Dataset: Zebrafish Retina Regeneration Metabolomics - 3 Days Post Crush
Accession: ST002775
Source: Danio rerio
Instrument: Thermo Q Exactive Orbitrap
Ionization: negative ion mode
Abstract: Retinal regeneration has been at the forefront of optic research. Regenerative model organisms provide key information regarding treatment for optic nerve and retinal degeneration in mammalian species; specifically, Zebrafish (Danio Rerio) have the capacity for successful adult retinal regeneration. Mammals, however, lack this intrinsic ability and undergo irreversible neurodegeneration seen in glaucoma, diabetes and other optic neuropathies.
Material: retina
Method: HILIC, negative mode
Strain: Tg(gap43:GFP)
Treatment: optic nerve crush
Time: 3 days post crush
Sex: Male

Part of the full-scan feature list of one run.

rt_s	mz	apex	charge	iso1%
524	232.925	1.8e6	-	-
524	232.979	6.3e5	-	-
524	173.957	3.7e5	-	-
524	174.954	2.8e5	-	-
524	233.924	2.8e5	1	14
525	292.947	2.7e5	-	-
525	289.897	1.2e5	-	-
526	202.120	1.4e5	-	-
526	447.064	1.3e5	-	-
526	171.029	1.1e5	-	-
527	274.142	1.9e5	-	-
527	260.126	1.3e5	-	-
527	989.323	1.2e5	-	-
528	425.082	1.5e6	1	13
528	482.103	3.7e5	1	16
528	494.158	1.0e5	-	-
529	306.067	6.9e5	2	19
529	633.128	6.0e5	1	20
529	240.052	5.1e5	-	-
529	67.906	2.3e5	-	-
529	316.060	2.2e5	2	28
529	524.168	2.0e5	2	58
529	324.043	2.0e5	2	25
529	110.024	1.8e5	-	-
529	655.110	1.5e5	-	-
529	668.064	1.5e5	1	44
529	239.017	1.3e5	-	-
529	667.066	1.2e5	-	-
530	419.989	1.4e5	-	-
530	196.895	1.2e5	-	-
531	327.051	2.0e5	2	28
531	333.029	1.1e5	-	-
535	136.107	8.2e5	-	-
536	270.004	8.4e5	-	-
539	91.029	2.7e5	-	-
541	124.006	3.6e5	-	-
541	271.999	3.3e5	-	-
541	329.028	1.3e5	-	-
542	321.115	3.4e5	1	14
542	252.040	2.8e5	-	-
